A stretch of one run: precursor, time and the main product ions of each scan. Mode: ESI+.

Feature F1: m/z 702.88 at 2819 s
mass|I (%)
90.98|3
158.97|11
184.08|71
185.08|6
226.96|100
227.96|5
228.96|3
294.95|8
362.93|28
363.94|4
430.93|9
431.92|3

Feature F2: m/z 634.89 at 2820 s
mass|I (%)
90.98|2
158.97|25
226.96|100
227.96|13
228.96|3
294.95|5
295.95|3
362.93|13
430.92|3

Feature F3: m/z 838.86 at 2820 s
mass|I (%)
50.19|3
146.98|3
158.97|8
226.96|64
227.96|6
232.90|3
294.95|15
362.94|61
363.93|5
364.93|2
369.22|3
371.14|2
430.92|100
431.92|7
432.93|4
498.91|19
499.91|3
533.47|3
566.90|10
568.90|2
634.89|4
702.90|4

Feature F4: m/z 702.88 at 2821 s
mass|I (%)
158.97|16
159.97|2
184.08|94
185.08|9
226.96|100
227.96|4
294.95|13
362.93|33
364.95|2
430.92|9
431.93|4
498.91|3

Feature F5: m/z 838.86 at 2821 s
mass|I (%)
47.84|3
127.22|4
132.39|4
158.76|5
158.97|6
226.96|65
228.95|4
294.94|12
295.94|4
327.65|4
353.53|3
362.93|72
363.94|5
364.94|5
430.92|100
430.99|4
431.92|9
498.91|18
566.90|6
634.89|10
702.90|4
838.91|3

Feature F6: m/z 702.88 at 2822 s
mass|I (%)
158.97|13
159.97|2
177.05|2
184.08|93
185.08|9
226.96|100
294.95|8
362.94|25
363.94|5
430.93|8
431.93|3
498.91|3

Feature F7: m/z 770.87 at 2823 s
mass|I (%)
83.42|3
90.98|4
158.97|14
164.01|4
182.50|3
184.08|4
199.41|3
216.77|3
226.93|3
226.96|100
227.96|5
294.95|6
362.94|59
363.95|4
430.92|42
431.93|4
489.37|3
498.92|3
499.92|3
566.90|7
626.55|3
634.88|6

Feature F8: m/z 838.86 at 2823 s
mass|I (%)
158.87|4
158.97|17
184.08|6
218.94|5
220.04|4
226.96|90
294.95|14
355.20|4
362.93|84
363.93|8
375.68|4
430.92|100
431.93|15
432.92|8
498.92|21
499.92|5
500.92|4
566.91|15
567.88|4
634.89|6
702.87|5
770.87|4

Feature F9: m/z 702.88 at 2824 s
mass|I (%)
158.97|18
183.93|2
184.08|82
185.08|4
226.96|100
227.96|3
228.96|3
294.95|13
362.94|24
363.93|3
430.93|12

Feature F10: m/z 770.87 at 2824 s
mass|I (%)
129.99|2
158.97|11
178.54|3
184.08|3
226.96|100
227.96|4
228.96|3
294.95|18
298.94|3
362.93|50
363.94|6
429.94|2
430.92|42
431.93|6
432.94|5
433.93|2
498.91|9
540.37|2
566.91|8
626.55|3
702.60|3
767.58|2

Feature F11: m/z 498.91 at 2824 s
mass|I (%)
90.98|16
153.01|4
158.53|4
158.97|100
159.97|8
160.98|3
185.11|4
193.34|4
204.40|4
226.52|4
226.96|90
227.96|7
230.94|4
298.93|3
399.30|4
413.34|4
497.40|3

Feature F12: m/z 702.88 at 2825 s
mass|I (%)
158.97|16
184.08|69
185.08|4
186.08|3
226.96|100
227.96|7
228.96|2
294.94|10
362.94|31
430.92|11

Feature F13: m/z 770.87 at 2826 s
mass|I (%)
90.97|3
129.99|3
158.97|8
159.98|5
164.01|3
190.86|4
226.96|100
228.96|6
294.95|11
341.19|3
347.58|3
362.93|77
363.94|6
364.94|4
430.93|39
431.93|11
431.98|3
433.95|4
436.29|3
498.91|8
634.88|4
768.68|3

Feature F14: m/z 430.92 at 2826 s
mass|I (%)
90.81|5
90.98|15
111.30|5
154.59|5
158.97|100
159.96|8
176.99|5
226.96|27
227.96|5
229.02|5
292.21|6
309.30|4
311.30|5
312.30|5
429.32|5
429.34|5

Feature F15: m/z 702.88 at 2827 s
mass|I (%)
158.97|15
184.08|98
185.08|8
186.09|3
200.96|2
226.96|100
227.96|4
294.95|10
362.94|27
430.92|9
432.92|2
498.91|2

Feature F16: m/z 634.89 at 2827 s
mass|I (%)
90.98|2
158.97|25
226.96|100
227.96|8
294.95|7
362.94|14
430.92|5

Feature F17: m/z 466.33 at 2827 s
mass|I (%)
95.22|6
129.99|4
149.06|6
158.97|20
184.08|7
197.99|5
226.96|56
265.97|4
294.94|10
329.25|4
362.94|5
396.25|6
427.33|6
442.80|6
463.32|5
466.33|100

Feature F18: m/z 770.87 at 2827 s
mass|I (%)
90.98|3
158.97|13
163.31|3
184.07|4
195.01|4
207.25|3
226.96|100
227.96|8
265.97|5
285.02|3
294.95|11
362.93|57
364.95|3
429.16|3
430.92|24
431.92|3
439.23|3
498.92|5
499.92|3
566.90|4
702.90|5
770.52|3

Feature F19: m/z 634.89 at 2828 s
mass|I (%)
158.97|22
226.96|100
227.96|5
228.96|3
294.95|10
362.93|11
430.93|7
633.14|2

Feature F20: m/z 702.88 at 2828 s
mass|I (%)
51.72|2
104.11|2
125.00|3
158.97|10
184.08|90
185.08|6
226.96|100
227.96|5
228.97|3
294.94|15
362.93|29
363.94|3
430.92|8
431.94|2
498.91|4

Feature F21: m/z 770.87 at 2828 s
mass|I (%)
47.84|2
76.75|3
141.94|2
158.97|16
176.06|3
181.81|3
226.96|100
227.96|4
228.96|3
294.95|16
324.87|3
362.94|60
363.93|7
364.94|4
366.91|3
430.87|3
430.92|45
431.93|4
432.93|4
498.91|9
566.90|5
634.88|3

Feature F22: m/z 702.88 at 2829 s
mass|I (%)
158.97|8
184.08|85
185.08|6
226.96|100
227.96|3
228.96|2
264.27|2
294.95|9
362.94|24
430.92|10
498.91|3

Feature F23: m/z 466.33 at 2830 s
mass|I (%)
129.99|12
158.97|30
197.98|7
226.96|54
227.05|7
227.96|12
228.96|18
265.97|4
294.94|7
321.24|6
330.26|7
362.93|12
417.87|7
464.57|8
466.26|7
466.33|100
466.54|6

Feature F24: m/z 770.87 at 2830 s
mass|I (%)
158.88|2
158.97|9
164.01|4
172.12|2
226.96|100
227.96|11
228.96|4
245.96|2
294.95|9
355.07|4
362.94|76
363.94|4
366.90|2
427.21|2
430.92|49
431.92|5
432.94|4
437.20|3
498.82|3
498.91|10
566.91|3
702.88|3

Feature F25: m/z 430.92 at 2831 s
mass|I (%)
90.98|16
158.70|5
158.97|100
159.01|4
159.31|4
159.97|4
160.97|4
169.06|4
226.96|22
227.97|4
297.13|4
311.30|8
348.27|4
429.35|5

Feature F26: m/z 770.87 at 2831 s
mass|I (%)
133.82|2
158.97|11
164.01|2
184.08|3
197.12|2
226.96|100
227.00|2
227.96|5
228.96|5
294.95|10
310.24|2
362.94|47
363.94|3
364.98|2
390.28|2
429.93|2
430.92|34
431.92|5
498.91|6
566.90|5
571.49|2

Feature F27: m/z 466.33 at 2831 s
mass|I (%)
47.82|5
90.98|4
129.99|4
158.97|17
226.96|41
228.96|5
230.02|5
265.97|4
300.16|5
329.24|5
331.19|5
351.18|5
362.94|5
427.99|6
464.36|5
466.28|6
466.33|100
466.54|4

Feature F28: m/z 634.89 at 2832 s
mass|I (%)
158.97|23
160.97|3
226.96|100
227.96|4
228.96|5
294.94|9
362.94|11
430.93|4
632.19|2

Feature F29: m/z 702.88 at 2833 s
mass|I (%)
158.97|7
184.08|64
185.08|4
186.08|3
226.96|100
227.96|4
228.96|2
294.95|13
362.93|23
363.94|3
430.92|9
431.93|2

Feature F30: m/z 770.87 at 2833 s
mass|I (%)
158.97|11
164.02|3
165.02|3
176.46|3
184.08|3
211.99|3
226.17|3
226.96|100
227.01|3
294.95|16
362.42|3
362.85|3
362.94|52
363.94|10
364.95|3
366.76|3
430.92|37
431.93|5
432.93|4
498.93|6
566.91|5
634.90|3

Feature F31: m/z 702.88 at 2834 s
mass|I (%)
104.11|3
158.97|7
159.97|3
184.08|83
185.08|6
186.08|4
218.23|2
226.96|100
227.96|6
228.96|2
264.27|3
294.95|10
295.95|3
301.22|3
362.94|23
430.92|14

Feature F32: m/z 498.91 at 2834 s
mass|I (%)
46.81|3
50.92|3
72.48|3
77.22|3
90.98|14
105.44|4
108.40|4
123.01|3
137.01|3
140.97|3
158.97|100
160.97|4
176.98|3
177.98|3
195.05|4
226.96|87
227.96|6
244.98|3
294.94|3
315.00|3
466.33|4
466.85|4

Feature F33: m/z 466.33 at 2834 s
mass|I (%)
158.97|22
226.96|52
265.97|7
294.95|3
301.94|6
327.24|5
362.94|6
397.32|5
398.25|6
401.24|5
428.33|6
464.36|5
466.25|6
466.33|100
466.52|5
466.55|10

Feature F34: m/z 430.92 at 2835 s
mass|I (%)
57.42|6
90.98|22
111.12|6
158.94|7
158.97|100
159.00|7
159.97|6
160.98|7
176.99|8
219.87|6
226.96|34
309.28|7
311.30|11
312.31|6
393.26|6
393.32|4
429.35|10

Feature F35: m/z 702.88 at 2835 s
mass|I (%)
158.97|12
184.08|64
185.08|5
226.96|100
227.96|4
228.96|2
264.27|3
294.94|7
362.93|26
430.93|11

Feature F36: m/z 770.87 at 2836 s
mass|I (%)
59.11|3
59.79|3
121.11|3
135.01|2
158.56|2
158.97|14
166.28|3
206.27|3
223.39|3
226.49|3
226.96|100
227.39|2
227.96|8
228.97|4
294.95|12
336.94|2
362.93|56
363.94|5
430.92|40
431.93|5
498.91|13
499.94|2

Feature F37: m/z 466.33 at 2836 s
mass|I (%)
129.99|3
158.97|29
184.08|5
226.96|49
229.97|5
265.97|13
294.95|7
362.93|14
363.94|7
365.14|6
395.19|4
408.24|5
430.92|3
457.16|5
466.33|100
466.54|12

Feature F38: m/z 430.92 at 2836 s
mass|I (%)
61.78|5
90.94|7
90.98|18
91.98|5
101.91|6
130.29|6
142.94|6
158.97|100
159.97|10
160.97|11
176.98|6
205.60|5
226.95|27
227.97|6
393.30|6
428.35|5
429.33|6

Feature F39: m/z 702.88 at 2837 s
mass|I (%)
143.41|3
158.97|8
159.97|3
184.03|3
184.08|100
226.96|83
227.96|6
228.96|7
294.95|19
362.93|83
364.94|6
378.91|3
426.24|3
430.92|89
431.93|9
498.91|18
499.91|4
500.93|3
500.98|3
504.52|3
566.90|6
634.88|5

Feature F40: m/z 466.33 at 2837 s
mass|I (%)
129.99|5
158.97|18
188.10|5
197.98|4
226.96|63
227.96|6
242.22|5
265.97|7
294.95|10
369.84|4
399.24|6
430.93|4
445.27|6
452.42|4
466.24|5
466.33|100
466.51|7
466.54|6

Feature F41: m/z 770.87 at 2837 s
mass|I (%)
98.57|2
114.40|2
135.02|2
157.40|2
158.97|18
180.25|2
207.13|2
226.72|2
226.96|100
227.96|6
228.97|2
288.39|2
294.95|17
345.97|2
362.94|63
401.95|2
430.92|46
431.93|3
496.18|2
498.91|8
503.21|2
566.91|4

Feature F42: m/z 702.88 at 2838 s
mass|I (%)
125.00|5
158.97|13
184.08|74
185.08|8
226.96|100
227.96|4
228.96|2
264.28|4
294.94|13
362.94|30
363.94|2
430.92|13
566.91|2

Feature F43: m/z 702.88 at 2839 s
mass|I (%)
125.01|2
158.97|12
184.08|68
185.08|3
226.96|100
227.96|4
264.28|4
294.95|6
362.94|30
430.92|13
432.93|2

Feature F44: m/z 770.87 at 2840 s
mass|I (%)
80.52|2
158.97|14
158.99|2
175.58|2
198.09|2
209.13|3
226.30|2
226.89|2
226.96|100
227.96|8
228.96|4
265.04|3
294.94|17
361.57|2
362.93|63
378.93|2
430.92|27
498.91|5
502.88|2
527.01|2
566.89|3
566.92|3

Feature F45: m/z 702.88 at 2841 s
mass|I (%)
90.98|2
125.00|3
158.97|15
159.97|3
184.08|85
185.08|10
186.09|3
226.96|100
227.96|6
228.96|2
264.28|3
294.94|16
362.94|47
363.94|4
364.94|3
430.92|16
520.52|2

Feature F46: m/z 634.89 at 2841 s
mass|I (%)
158.97|20
226.96|100
227.96|6
228.96|3
294.94|8
362.93|18

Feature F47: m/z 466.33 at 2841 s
mass|I (%)
129.99|12
153.42|6
155.10|6
158.97|21
160.98|6
197.98|6
198.66|6
226.96|89
227.96|8
261.48|6
263.12|6
279.15|7
351.04|6
357.15|6
362.93|8
401.20|6
423.81|8
464.02|6
464.07|7
466.18|7
466.33|100
466.62|8

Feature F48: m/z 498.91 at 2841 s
mass|I (%)
45.00|4
53.43|3
58.62|3
74.77|4
76.53|3
79.70|3
90.98|12
97.80|3
112.13|3
122.95|3
127.49|3
158.97|100
159.97|4
205.66|3
226.96|88
301.21|3
429.34|4
466.33|3
466.83|3
495.56|5
496.58|5
499.29|3

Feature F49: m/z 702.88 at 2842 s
mass|I (%)
158.97|13
183.22|2
184.08|77
185.08|4
226.96|100
227.96|5
264.27|2
294.95|17
362.94|29
363.94|3
430.92|16
431.93|2
502.51|2
631.54|3

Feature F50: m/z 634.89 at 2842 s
mass|I (%)
158.97|22
226.96|100
227.96|10
294.94|14
362.94|8
430.92|4
633.12|2

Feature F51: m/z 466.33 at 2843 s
mass|I (%)
142.94|6
158.97|17
197.98|10
226.96|69
228.19|7
232.10|6
235.09|6
247.19|7
260.92|6
265.97|13
294.95|7
362.93|7
396.19|6
409.78|6
430.93|5
455.16|6
464.35|5
464.41|5
466.33|100
466.40|6
466.54|6

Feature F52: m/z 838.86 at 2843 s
mass|I (%)
158.97|29
173.08|4
184.08|9
188.04|4
195.10|6
226.96|88
227.96|5
270.99|4
294.95|32
342.87|4
362.94|89
363.93|4
364.94|6
404.93|4
415.95|4
430.92|100
450.42|5
498.92|32
566.90|18
569.49|4
634.90|5
772.59|5

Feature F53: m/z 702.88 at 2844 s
mass|I (%)
90.98|2
158.97|14
184.08|95
185.08|7
226.96|100
227.96|8
264.27|3
294.95|11
362.93|29
363.94|4
430.93|8
432.93|3
498.91|5

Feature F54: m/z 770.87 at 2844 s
mass|I (%)
108.58|2
109.87|2
158.46|2
158.97|12
184.08|3
195.10|2
226.96|100
227.96|2
270.19|2
277.89|2
294.95|12
295.09|2
295.50|2
323.17|2
362.94|49
363.95|3
385.28|2
430.92|32
431.93|3
498.91|5
634.90|3
638.46|2

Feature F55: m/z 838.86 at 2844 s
mass|I (%)
90.98|4
120.13|3
123.94|3
158.97|13
197.98|4
226.73|3
226.96|100
294.94|14
362.94|94
363.94|4
364.93|4
430.92|88
431.93|6
432.94|5
469.93|4
498.92|25
499.91|5
504.85|5
566.90|13
634.90|8
634.95|3
702.86|4

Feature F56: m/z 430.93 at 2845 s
mass|I (%)
90.98|14
91.54|6
158.88|5
158.97|100
159.01|5
159.97|6
162.99|6
226.96|17
227.96|7
228.97|6
311.31|5
365.20|5

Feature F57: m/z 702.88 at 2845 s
mass|I (%)
125.00|2
158.97|10
184.08|56
185.08|4
226.96|100
227.96|4
228.96|2
265.28|2
294.95|5
362.93|28
363.94|5
364.94|3
430.93|12
431.94|2
498.91|3
566.92|2

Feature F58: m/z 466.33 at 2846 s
mass|I (%)
90.98|6
130.00|6
158.97|31
159.97|5
197.98|9
198.96|10
226.96|31
227.96|5
265.97|17
294.94|8
295.96|5
362.11|5
362.67|6
362.98|5
401.27|5
424.31|6
465.99|5
466.12|7
466.33|100
466.55|9

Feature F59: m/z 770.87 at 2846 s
mass|I (%)
126.86|3
132.99|3
152.02|3
158.97|10
225.05|3
226.96|100
227.96|5
228.96|4
241.62|3
251.95|3
294.95|13
295.94|5
361.88|3
362.93|66
363.93|4
364.94|7
385.29|3
430.77|3
430.92|49
431.93|12
498.91|7
566.91|5

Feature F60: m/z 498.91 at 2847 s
mass|I (%)
90.98|10
140.01|5
158.68|4
158.97|100
159.98|16
160.97|9
197.98|7
226.96|84
227.96|10
228.97|4
230.94|4
231.94|4
298.92|3
365.01|4
397.34|4
467.32|5
467.82|4
495.63|4
496.35|5
496.59|4
497.34|6

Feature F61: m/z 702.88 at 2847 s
mass|I (%)
158.97|10
184.08|71
185.08|4
226.96|100
227.96|6
228.97|3
264.28|3
294.95|8
362.94|36
363.94|2
430.92|12

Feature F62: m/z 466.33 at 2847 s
mass|I (%)
158.97|13
198.96|4
226.96|38
228.95|5
265.97|9
362.93|7
398.29|4
405.07|5
430.93|4
464.34|4
466.33|100

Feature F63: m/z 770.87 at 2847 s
mass|I (%)
61.49|2
75.86|2
107.96|3
129.99|2
158.97|10
174.94|2
184.09|2
206.51|2
223.25|2
226.96|100
227.96|5
294.95|15
297.16|2
362.94|52
363.94|6
364.95|2
385.28|2
430.92|34
431.93|5
432.94|3
498.92|7
707.39|2

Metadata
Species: Homo sapiens
Instrument: maXis
Clinical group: non-CF healthy
Material: sputum
Method: maXis instrument, HPLC
Data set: CF sputum HPLC CF v non-CF maxis
